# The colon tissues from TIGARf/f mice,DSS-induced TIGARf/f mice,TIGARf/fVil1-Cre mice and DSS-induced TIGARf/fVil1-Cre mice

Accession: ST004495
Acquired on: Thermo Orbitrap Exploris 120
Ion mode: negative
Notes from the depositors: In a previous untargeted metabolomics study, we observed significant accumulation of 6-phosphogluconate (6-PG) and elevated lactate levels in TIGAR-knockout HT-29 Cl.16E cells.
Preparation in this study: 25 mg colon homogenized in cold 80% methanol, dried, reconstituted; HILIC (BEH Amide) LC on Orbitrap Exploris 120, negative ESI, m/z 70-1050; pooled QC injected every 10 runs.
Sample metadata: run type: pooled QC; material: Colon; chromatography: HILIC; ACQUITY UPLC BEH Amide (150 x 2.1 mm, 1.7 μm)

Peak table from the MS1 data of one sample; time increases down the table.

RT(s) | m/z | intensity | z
626 | 155.0017 | 7.8e4 | -
626 | 112.0517 | 7.7e4 | -
627 | 148.9701 | 5.1e4 | -
627 | 93.0094 | 3.2e4 | -
627 | 111.0200 | 5.9e4 | -
627 | 101.0244 | 1.3e5 | -
627 | 99.0064 | 6.6e4 | -
627 | 146.9586 | 4.0e4 | -
628 | 73.0295 | 1.3e5 | -
628 | 80.0016 | 8.4e4 | -
628 | 112.0153 | 7.4e4 | 1
628 | 76.9700 | 4.9e4 | -
628 | 95.0251 | 3.4e4 | -
629 | 89.0244 | 2.8e5 | -
629 | 78.9590 | 2.7e5 | -
629 | 118.9926 | 4.5e4 | -
629 | 96.0203 | 1.6e5 | -
629 | 92.0254 | 6.1e4 | -
630 | 89.0244 | 2.8e5 | -
630 | 101.0608 | 7.5e4 | -
630 | 126.0309 | 3.8e4 | -
630 | 73.0295 | 1.3e5 | -
630 | 133.0143 | 9.0e4 | -
630 | 116.9286 | 2.5e5 | -
631 | 94.9806 | 2.1e5 | -
631 | 101.0244 | 1.3e5 | -
631 | 155.0017 | 7.7e4 | -
631 | 75.0088 | 7.0e4 | -
631 | 115.0037 | 4.9e4 | -
631 | 118.9929 | 4.2e4 | -
631 | 148.9701 | 5.1e4 | -
631 | 80.0016 | 4.5e4 | -
632 | 93.0094 | 3.7e4 | -
632 | 146.9589 | 3.6e4 | -
632 | 133.0143 | 9.2e4 | -
632 | 101.0608 | 7.2e4 | -
632 | 118.9929 | 4.2e4 | -
632 | 111.0200 | 5.5e4 | -
632 | 89.0244 | 2.7e5 | -
632 | 134.8947 | 1.5e5 | -
633 | 112.0517 | 8.0e4 | -
633 | 118.0159 | 5.0e4 | -
633 | 92.0254 | 5.5e4 | -
634 | 78.9590 | 2.7e5 | -
634 | 116.9286 | 2.5e5 | -
634 | 76.9700 | 5.4e4 | -
634 | 112.9993 | 4.0e4 | -
634 | 135.0425 | 1.2e5 | -
634 | 80.0016 | 8.1e4 | -
634 | 145.0268 | 5.2e4 | -
634 | 146.9587 | 3.4e4 | -
635 | 95.0251 | 3.6e4 | -
635 | 148.9702 | 5.3e4 | -
636 | 134.8947 | 1.6e5 | -
636 | 101.0608 | 7.6e4 | -
637 | 89.0244 | 2.8e5 | -
637 | 109.0156 | 4.7e4 | -
637 | 94.9806 | 2.2e5 | -
637 | 101.0244 | 1.3e5 | -
637 | 116.9286 | 2.6e5 | -
638 | 115.0037 | 4.6e4 | -
638 | 117.9287 | 3.2e4 | -
638 | 78.9590 | 2.8e5 | -
638 | 126.0309 | 3.7e4 | -
639 | 75.0088 | 7.0e4 | -
639 | 112.0155 | 6.6e4 | -
639 | 92.0254 | 5.9e4 | -
639 | 118.9926 | 4.2e4 | -
640 | 109.0156 | 6.2e4 | -
640 | 88.9881 | 6.1e4 | -
640 | 118.0160 | 5.2e4 | -
640 | 108.0316 | 3.5e4 | 1
640 | 89.0244 | 2.8e5 | -
640 | 112.0153 | 7.4e4 | -
641 | 98.0248 | 5.3e4 | -
641 | 94.9806 | 2.2e5 | -
641 | 133.0143 | 9.2e4 | -
641 | 115.0401 | 3.2e4 | -
642 | 101.0244 | 1.3e5 | -
642 | 155.0017 | 8.1e4 | -
642 | 126.0309 | 3.5e4 | -
642 | 111.0200 | 5.7e4 | -
642 | 118.9926 | 4.4e4 | -
643 | 93.0207 | 2.7e5 | -
643 | 133.0143 | 9.8e4 | -
643 | 76.9700 | 4.9e4 | -
643 | 146.9591 | 3.6e4 | -
643 | 75.0088 | 7.4e4 | -
643 | 80.0016 | 4.4e4 | -
643 | 115.0401 | 3.2e4 | -
643 | 78.9590 | 2.7e5 | -
643 | 101.0244 | 1.3e5 | -
644 | 118.9930 | 4.2e4 | -
644 | 101.0608 | 7.3e4 | -
644 | 98.0248 | 5.3e4 | -
644 | 148.9702 | 5.0e4 | -
644 | 116.9286 | 2.6e5 | -
644 | 134.8947 | 1.6e5 | -
644 | 112.0153 | 7.3e4 | -
644 | 72.9931 | 4.1e4 | -
645 | 135.0425 | 1.2e5 | -
645 | 99.0064 | 7.0e4 | -
645 | 92.0254 | 5.9e4 | -
645 | 95.0251 | 3.6e4 | -
646 | 112.0155 | 7.1e4 | -
646 | 118.0160 | 5.1e4 | -
646 | 126.0309 | 3.8e4 | -
646 | 146.9587 | 3.4e4 | -
646 | 75.0088 | 7.2e4 | -
647 | 89.0244 | 2.8e5 | -
648 | 78.9590 | 2.7e5 | -
648 | 83.0251 | 1.5e5 | -
648 | 73.0295 | 1.4e5 | -
648 | 95.0251 | 3.4e4 | -
648 | 133.0143 | 9.8e4 | -
648 | 99.0064 | 7.3e4 | -
649 | 101.0244 | 1.4e5 | -
649 | 76.9700 | 5.0e4 | -
649 | 146.9597 | 3.3e4 | -
649 | 89.0244 | 2.8e5 | -
649 | 118.0159 | 3.3e4 | -
649 | 148.9702 | 5.0e4 | -
650 | 101.0608 | 7.4e4 | -
650 | 126.0309 | 3.7e4 | -
651 | 89.0244 | 2.9e5 | -
651 | 135.0425 | 1.2e5 | -
651 | 80.0016 | 7.9e4 | -
651 | 112.0153 | 7.1e4 | -
651 | 118.0160 | 4.9e4 | -
651 | 95.0251 | 3.6e4 | -
652 | 133.0143 | 1.0e5 | -
652 | 101.0608 | 7.2e4 | -
653 | 116.9286 | 2.5e5 | -
653 | 73.0295 | 1.4e5 | -
653 | 155.0017 | 8.1e4 | -
653 | 94.9806 | 2.3e5 | -
653 | 115.0401 | 3.3e4 | -
653 | 133.0143 | 1.0e5 | -
653 | 78.9590 | 2.7e5 | -
653 | 88.9880 | 6.8e4 | -
654 | 89.0243 | 2.8e5 | -
654 | 118.0160 | 4.7e4 | -
654 | 78.9590 | 2.7e5 | -
654 | 101.0608 | 7.2e4 | -
654 | 89.0244 | 2.9e5 | -
655 | 116.9286 | 2.4e5 | -
655 | 94.9806 | 2.3e5 | -
655 | 101.0244 | 1.4e5 | -
655 | 112.0517 | 6.5e4 | -
655 | 118.9926 | 4.6e4 | -
656 | 73.0295 | 1.4e5 | -
656 | 134.8947 | 1.6e5 | -
656 | 92.0254 | 6.0e4 | -
656 | 109.0156 | 5.8e4 | -
657 | 112.0153 | 7.2e4 | 1
657 | 101.0608 | 7.2e4 | -
657 | 76.9700 | 5.1e4 | -
657 | 80.0016 | 8.0e4 | -
657 | 136.0265 | 5.6e4 | -
657 | 98.0248 | 5.5e4 | -
658 | 89.0244 | 2.9e5 | -
658 | 101.0244 | 1.4e5 | -
659 | 78.9591 | 2.8e5 | -
659 | 84.9908 | 9.2e4 | -
659 | 72.9931 | 4.3e4 | -
659 | 73.0295 | 1.3e5 | -
659 | 80.0016 | 7.0e4 | -
659 | 88.9881 | 6.5e4 | -
659 | 115.0401 | 3.4e4 | -
660 | 78.9590 | 2.7e5 | -
660 | 101.0608 | 7.3e4 | -
660 | 95.0251 | 3.5e4 | -
661 | 133.0143 | 1.2e5 | -
661 | 73.0295 | 1.3e5 | -
661 | 126.0309 | 3.9e4 | -
661 | 112.0517 | 6.3e4 | -
661 | 143.1078 | 5.9e4 | -
661 | 95.0251 | 3.6e4 | -
661 | 108.0316 | 3.3e4 | -
662 | 101.0244 | 1.4e5 | -
662 | 112.0153 | 7.1e4 | -
662 | 112.9993 | 4.6e4 | -
662 | 101.0608 | 7.1e4 | -
663 | 80.0016 | 8.1e4 | -
663 | 118.0160 | 5.3e4 | -
664 | 92.0254 | 6.5e4 | -
664 | 116.9286 | 2.5e5 | -
664 | 94.9806 | 2.3e5 | -
664 | 155.0017 | 8.8e4 | -
664 | 126.0309 | 4.0e4 | -
664 | 89.0244 | 3.0e5 | -
664 | 78.9591 | 2.7e5 | -
664 | 133.0143 | 1.1e5 | -
664 | 118.9926 | 4.8e4 | -
664 | 115.0401 | 3.4e4 | -
665 | 101.0244 | 1.3e5 | -
665 | 76.9700 | 5.3e4 | -
665 | 115.0037 | 4.3e4 | -
665 | 98.0248 | 5.5e4 | -
666 | 72.9931 | 4.4e4 | 1
